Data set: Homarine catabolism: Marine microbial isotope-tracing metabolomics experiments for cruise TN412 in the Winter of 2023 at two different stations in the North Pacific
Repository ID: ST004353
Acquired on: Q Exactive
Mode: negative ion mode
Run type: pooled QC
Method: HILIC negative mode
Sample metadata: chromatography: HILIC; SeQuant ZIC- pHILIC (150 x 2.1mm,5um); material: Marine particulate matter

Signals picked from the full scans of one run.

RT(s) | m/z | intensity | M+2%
755 | 92.959 | 4.3e4 | -
756 | 90.970 | 3.9e5 | -
756 | 61.017 | 1.0e5 | -
757 | 132.056 | 3.9e5 | -
757 | 91.029 | 3.0e5 | -
757 | 105.045 | 2.0e5 | -
757 | 120.056 | 1.9e5 | -
757 | 118.040 | 1.9e5 | -
757 | 131.035 | 1.8e5 | -
757 | 130.040 | 1.6e5 | -
757 | 171.067 | 1.5e5 | -
757 | 157.051 | 1.4e5 | -
757 | 122.035 | 1.3e5 | -
757 | 147.067 | 1.1e5 | -
757 | 175.062 | 8.2e4 | -
757 | 116.024 | 6.4e4 | -
757 | 121.040 | 6.0e4 | -
757 | 214.048 | 5.8e4 | -
758 | 61.001 | 3.5e5 | -
758 | 133.984 | 2.8e5 | -
765 | 186.025 | 2.5e5 | -
765 | 102.055 | 2.5e5 | -
765 | 147.042 | 1.5e5 | -
765 | 151.062 | 1.3e5 | -
765 | 244.017 | 1.2e5 | -
765 | 150.052 | 4.6e4 | -
765 | 188.023 | 4.6e4 | -
766 | 152.059 | 1.7e5 | -
766 | 133.051 | 1.1e5 | -
766 | 93.008 | 9.2e4 | -
766 | 149.055 | 4.5e4 | -
767 | 128.034 | 2.0e5 | -
767 | 151.056 | 5.6e4 | -
768 | 145.051 | 1.9e5 | -
768 | 134.035 | 1.2e5 | -
768 | 95.024 | 1.1e5 | -
768 | 107.024 | 9.2e4 | -
768 | 65.997 | 9.2e4 | -
768 | 150.066 | 9.0e4 | -
768 | 97.040 | 6.6e4 | -
768 | 186.078 | 6.0e4 | -
768 | 121.040 | 5.9e4 | -
768 | 134.071 | 5.2e4 | -
768 | 189.078 | 5.0e4 | -
768 | 111.019 | 4.9e4 | -
768 | 137.035 | 4.9e4 | -
768 | 125.035 | 4.3e4 | -
769 | 81.045 | 1.3e5 | -
769 | 194.997 | 4.8e4 | -
770 | 107.035 | 4.2e5 | -
770 | 65.013 | 3.2e5 | -
770 | 68.013 | 2.6e5 | -
770 | 92.024 | 2.3e5 | -
770 | 136.051 | 1.6e5 | -
770 | 121.051 | 1.4e5 | -
770 | 82.029 | 1.4e5 | -
770 | 66.009 | 1.3e5 | -
770 | 163.062 | 1.3e5 | -
770 | 110.035 | 1.2e5 | -
770 | 124.051 | 1.0e5 | -
770 | 159.067 | 8.8e4 | -
770 | 111.055 | 8.1e4 | -
770 | 108.019 | 7.4e4 | -
770 | 138.066 | 7.1e4 | -
770 | 162.067 | 6.1e4 | -
770 | 177.078 | 5.7e4 | -
770 | 149.046 | 5.5e4 | -
770 | 96.056 | 5.0e4 | -
770 | 172.062 | 4.8e4 | -
770 | 94.029 | 4.3e4 | -
771 | 181.014 | 6.5e4 | -
772 | 156.000 | 9.9e4 | -
773 | 90.970 | 4.1e5 | -
774 | 317.055 | 3.1e5 | -
774 | 87.044 | 2.3e5 | -
774 | 61.002 | 2.3e5 | -
775 | 226.054 | 7.5e4 | -
777 | 132.056 | 3.6e5 | -
777 | 120.056 | 1.8e5 | -
777 | 130.040 | 1.6e5 | -
777 | 90.009 | 1.1e5 | -
777 | 144.056 | 5.2e4 | -
777 | 254.924 | 4.3e4 | -
778 | 311.897 | 1.0e5 | -
779 | 61.017 | 1.9e5 | -
780 | 132.029 | 1.8e5 | -
780 | 158.963 | 5.7e4 | -
782 | 66.009 | 7.4e4 | -
785 | 90.970 | 3.9e5 | -
787 | 61.027 | 6.1e4 | -
790 | 151.039 | 5.6e4 | -
790 | 61.017 | 2.0e5 | -
790 | 61.003 | 6.0e4 | -
791 | 92.024 | 1.3e5 | -
791 | 145.051 | 1.0e5 | -
791 | 136.051 | 9.7e4 | -
792 | 243.932 | 4.5e4 | -
793 | 256.424 | 6.1e4 | -
793 | 107.024 | 5.8e4 | -
794 | 133.984 | 3.2e5 | -
794 | 135.944 | 1.6e5 | -
794 | 353.882 | 4.3e4 | -
795 | 256.923 | 6.7e4 | -
795 | 210.059 | 6.0e4 | -
797 | 254.425 | 4.8e4 | -
797 | 129.018 | 4.4e4 | -
798 | 312.897 | 5.8e4 | -
799 | 172.976 | 7.9e4 | -
799 | 117.091 | 5.9e4 | -
799 | 230.955 | 4.4e4 | -
800 | 90.970 | 4.3e5 | -
800 | 263.912 | 4.6e4 | -
801 | 91.021 | 1.5e5 | -
802 | 61.001 | 2.4e5 | -
802 | 92.049 | 1.1e5 | -
802 | 61.036 | 6.8e4 | -
803 | 143.107 | 8.7e4 | -
803 | 165.019 | 6.1e4 | -
803 | 147.029 | 1.5e5 | -
803 | 141.001 | 8.4e4 | -
803 | 254.924 | 4.6e4 | -
805 | 109.040 | 4.8e5 | -
805 | 132.056 | 4.4e5 | -
805 | 91.029 | 4.3e5 | -
805 | 83.024 | 3.8e5 | -
805 | 145.051 | 2.6e5 | -
805 | 105.045 | 2.2e5 | -
805 | 92.024 | 2.2e5 | -
805 | 65.013 | 2.1e5 | -
805 | 120.056 | 2.1e5 | -
805 | 121.051 | 2.1e5 | -
805 | 131.035 | 2.0e5 | -
805 | 130.040 | 1.8e5 | -
805 | 136.051 | 1.7e5 | -
805 | 163.062 | 1.7e5 | -
805 | 122.035 | 1.6e5 | -
805 | 118.040 | 1.5e5 | -
805 | 134.035 | 1.4e5 | -
805 | 90.009 | 1.3e5 | -
805 | 123.055 | 1.3e5 | -
805 | 68.013 | 1.3e5 | -
805 | 82.029 | 1.2e5 | -
805 | 311.399 | 8.7e4 | -
805 | 93.008 | 7.5e4 | -
805 | 253.925 | 5.0e4 | -
808 | 61.027 | 5.9e4 | -
810 | 214.081 | 1.1e5 | -
811 | 337.906 | 5.8e4 | -
812 | 243.932 | 4.3e4 | -
813 | 109.040 | 3.2e5 | -
813 | 192.972 | 1.9e5 | -
813 | 68.013 | 1.5e5 | -
813 | 92.024 | 1.5e5 | -
813 | 111.055 | 7.3e4 | -
813 | 93.008 | 4.5e4 | -
814 | 263.912 | 5.0e4 | -
815 | 208.949 | 4.5e4 | -
816 | 255.923 | 7.8e4 | -
817 | 101.023 | 7.1e4 | -
817 | 145.013 | 4.9e4 | -
819 | 221.439 | 6.0e4 | -
820 | 106.040 | 3.1e5 | -
820 | 61.001 | 1.8e5 | -
820 | 206.952 | 8.0e4 | -
820 | 61.027 | 5.8e4 | -
820 | 257.423 | 4.7e4 | -
821 | 135.982 | 5.7e4 | -
821 | 177.040 | 5.3e4 | -
823 | 148.961 | 1.1e5 | -
823 | 233.934 | 4.2e4 | -
825 | 109.040 | 2.2e5 | -
825 | 92.024 | 7.5e4 | -
825 | 61.027 | 5.2e4 | -
825 | 82.029 | 5.2e4 | -
826 | 91.029 | 1.8e5 | -
826 | 105.045 | 1.2e5 | -
826 | 120.056 | 1.2e5 | -
826 | 89.023 | 6.6e4 | -
827 | 214.082 | 8.3e4 | -
829 | 115.075 | 1.7e5 | -
831 | 100.985 | 5.5e4 | -
833 | 61.027 | 6.2e4 | -
833 | 207.948 | 4.3e4 | -
833 | 254.924 | 4.2e4 | -
834 | 312.398 | 6.6e4 | -
834 | 243.434 | 5.4e4 | -
835 | 90.970 | 4.1e5 | -
835 | 131.034 | 4.9e4 | -
836 | 175.024 | 2.1e5 | -
838 | 107.035 | 1.9e5 | -
839 | 179.056 | 5.3e4 | -
839 | 221.445 | 4.4e4 | -
841 | 187.958 | 6.6e4 | -
841 | 103.003 | 1.9e5 | -
841 | 214.080 | 9.3e4 | -
841 | 61.004 | 5.4e4 | -
842 | 61.027 | 4.5e4 | -
843 | 75.993 | 5.1e5 | -
843 | 83.024 | 4.2e5 | -
843 | 165.019 | 4.1e5 | -
843 | 109.040 | 2.7e5 | -
843 | 111.055 | 7.5e4 | -
844 | 133.984 | 2.9e5 | -
845 | 61.017 | 1.3e5 | -
846 | 133.013 | 4.5e5 | -
846 | 90.970 | 4.0e5 | -
846 | 115.003 | 5.1e4 | -
847 | 68.013 | 1.6e5 | -
847 | 92.024 | 1.4e5 | -
847 | 105.045 | 8.8e4 | -
847 | 136.051 | 8.5e4 | -
847 | 311.399 | 7.0e4 | -
850 | 103.998 | 1.4e5 | -
850 | 130.040 | 6.0e4 | -
850 | 133.051 | 5.6e4 | -
851 | 134.981 | 3.3e5 | -
851 | 107.035 | 2.4e5 | -
851 | 132.056 | 1.6e5 | -
851 | 121.051 | 8.1e4 | -
851 | 118.040 | 6.0e4 | -
852 | 91.029 | 1.8e5 | -
852 | 61.017 | 1.7e5 | -
853 | 61.001 | 3.2e5 | -
854 | 90.970 | 4.3e5 | -
854 | 214.080 | 8.7e4 | -
854 | 71.013 | 5.1e4 | -
854 | 263.912 | 4.7e4 | -
857 | 107.035 | 2.0e5 | -
857 | 61.027 | 5.9e4 | -
857 | 90.009 | 5.3e4 | -
858 | 83.024 | 3.2e5 | -
858 | 109.040 | 2.5e5 | -
858 | 65.013 | 1.5e5 | -
858 | 92.024 | 1.1e5 | -
858 | 132.056 | 1.0e5 | -
858 | 120.056 | 8.7e4 | -
858 | 145.051 | 7.3e4 | -
858 | 148.051 | 7.3e4 | -
858 | 134.035 | 6.7e4 | -
858 | 81.045 | 5.9e4 | -
859 | 353.882 | 4.3e4 | -
860 | 61.017 | 1.3e5 | -
861 | 198.956 | 4.7e4 | -
865 | 257.423 | 4.4e4 | -
866 | 116.928 | 1.5e5 | -
866 | 221.943 | 4.6e4 | -
870 | 135.944 | 2.0e5 | -
870 | 194.970 | 4.5e4 | -
871 | 254.924 | 4.9e4 | -
875 | 140.965 | 1.0e5 | -
876 | 310.898 | 8.2e4 | -
876 | 193.973 | 6.5e4 | -
876 | 61.027 | 5.7e4 | -
878 | 221.937 | 4.9e4 | -
878 | 94.992 | 4.6e4 | -
878 | 146.024 | 4.4e4 | -
879 | 106.040 | 4.2e5 | -
879 | 109.040 | 1.3e5 | -
879 | 107.035 | 1.2e5 | -
879 | 68.013 | 5.8e4 | -
879 | 82.029 | 4.3e4 | -
879 | 120.056 | 4.2e4 | -
879 | 207.949 | 5.3e4 | -
880 | 133.984 | 2.8e5 | -
881 | 92.049 | 1.1e5 | -
882 | 242.933 | 6.6e4 | -
884 | 91.021 | 1.5e5 | -
884 | 214.081 | 9.4e4 | -
886 | 263.912 | 4.7e4 | -
888 | 140.965 | 8.7e4 | -
889 | 190.974 | 4.7e5 | -
889 | 143.107 | 8.2e4 | -
890 | 61.027 | 6.8e4 | -
891 | 106.040 | 2.3e5 | -
891 | 68.013 | 4.3e4 | -
892 | 243.932 | 4.6e4 | -
895 | 187.958 | 4.5e4 | -
896 | 75.993 | 4.7e5 | -
896 | 220.945 | 4.8e4 | -
901 | 200.986 | 3.1e5 | -
902 | 80.964 | 5.0e5 | -
902 | 118.941 | 4.5e5 | -
903 | 61.017 | 4.6e5 | -
905 | 61.001 | 3.3e5 | -
905 | 158.008 | 2.9e5 | -
906 | 198.919 | 5.2e5 | -
908 | 96.889 | 4.1e5 | -
909 | 174.937 | 4.7e5 | -
909 | 81.952 | 4.6e5 | -
910 | 318.858 | 4.3e5 | -
911 | 100.959 | 4.2e5 | -
913 | 213.073 | 3.2e5 | -
916 | 123.754 | 2.6e5 | -
922 | 534.766 | 2.2e5 | -
922 | 91.021 | 1.6e5 | -
923 | 152.917 | 3.7e5 | -
924 | 93.034 | 2.3e5 | -
925 | 61.017 | 3.9e5 | -
925 | 97.009 | 3.7e5 | -
925 | 96.713 | 3.5e5 | -
925 | 61.115 | 2.8e5 | -
925 | 73.028 | 2.5e5 | -
926 | 118.941 | 4.3e5 | -
926 | 61.017 | 2.9e5 | -
926 | 141.001 | 1.4e5 | -
927 | 121.029 | 1.3e5 | -
928 | 336.834 | 1.3e5 | -
928 | 92.049 | 1.2e5 | -
929 | 214.081 | 1.9e5 | -
929 | 85.028 | 9.1e4 | -
929 | 115.075 | 2.8e5 | -
930 | 61.036 | 1.0e5 | -
931 | 436.799 | 1.2e5 | -
931 | 326.848 | 1.2e5 | -
931 | 154.965 | 5.6e4 | -
932 | 90.970 | 3.6e5 | -
932 | 325.849 | 1.9e5 | -
932 | 435.801 | 1.2e5 | -
932 | 276.866 | 1.0e5 | -
932 | 338.832 | 7.1e4 | -
933 | 174.937 | 3.1e5 | -
934 | 256.877 | 1.2e5 | -
934 | 287.850 | 7.8e4 | -
934 | 288.849 | 7.0e4 | -
934 | 277.865 | 6.6e4 | -
935 | 89.023 | 5.4e4 | -
936 | 337.834 | 1.0e5 | -
936 | 61.004 | 4.4e4 | -
939 | 90.970 | 4.2e5 | -
939 | 138.937 | 1.3e5 | -
941 | 194.930 | 1.9e5 | -
942 | 88.987 | 4.6e5 | -
942 | 128.967 | 1.7e5 | 20
942 | 214.920 | 4.6e4 | -
946 | 186.958 | 4.3e4 | -
947 | 61.001 | 3.7e5 | -
947 | 80.916 | 5.2e4 | -
948 | 91.029 | 1.1e5 | -
948 | 196.928 | 5.6e4 | -
949 | 61.027 | 5.5e4 | -
950 | 252.921 | 1.1e5 | -
952 | 61.017 | 1.3e5 | -
954 | 76.990 | 5.1e5 | -
954 | 90.970 | 3.8e5 | -
954 | 117.018 | 5.6e4 | -
956 | 209.926 | 4.5e4 | -
957 | 106.040 | 3.7e5 | -
957 | 61.002 | 1.3e5 | -
957 | 132.056 | 4.7e4 | -
957 | 254.919 | 4.3e4 | -
959 | 175.024 | 1.2e5 | -
965 | 124.051 | 5.0e4 | -
967 | 92.024 | 5.0e4 | -
967 | 61.027 | 4.4e4 | -
968 | 61.002 | 1.6e5 | -
969 | 61.027 | 5.4e4 | -
970 | 133.984 | 2.1e5 | -
970 | 61.004 | 5.1e4 | -
975 | 76.990 | 5.2e5 | -
975 | 107.035 | 1.0e5 | -
979 | 106.040 | 3.3e5 | -
979 | 61.001 | 2.1e5 | -
979 | 68.013 | 6.9e4 | -
979 | 148.051 | 4.5e4 | -
980 | 80.964 | 3.6e5 | -
980 | 134.981 | 2.5e5 | -
983 | 76.990 | 5.1e5 | -
983 | 116.928 | 3.4e5 | -
983 | 240.871 | 1.1e5 | -
983 | 238.870 | 8.0e4 | -
983 | 237.871 | 7.2e4 | -
983 | 239.871 | 4.4e4 | -
984 | 234.872 | 6.8e4 | -
985 | 61.005 | 4.4e4 | -
986 | 75.993 | 4.9e5 | -
986 | 162.893 | 5.1e4 | -
987 | 132.056 | 7.8e4 | -
988 | 135.944 | 2.5e5 | -
988 | 220.945 | 5.2e4 | -
991 | 61.017 | 1.7e5 | -
991 | 61.027 | 7.0e4 | -
992 | 208.947 | 4.5e4 | -
993 | 61.017 | 2.0e5 | -
993 | 109.040 | 1.8e5 | -
993 | 107.035 | 1.4e5 | -
993 | 91.029 | 1.2e5 | -
993 | 148.961 | 8.6e4 | -
993 | 131.035 | 6.4e4 | -
993 | 105.045 | 6.1e4 | -
993 | 120.056 | 4.9e4 | -
996 | 61.036 | 6.9e4 | -
998 | 92.024 | 7.0e4 | -
999 | 90.970 | 4.3e5 | -
999 | 207.948 | 4.3e4 | -
1003 | 61.996 | 3.2e5 | -
1003 | 283.265 | 7.9e4 | -
1005 | 415.864 | 4.5e4 | -
1006 | 61.027 | 5.2e4 | -
1008 | 221.937 | 4.7e4 | -
1009 | 61.036 | 5.7e4 | -
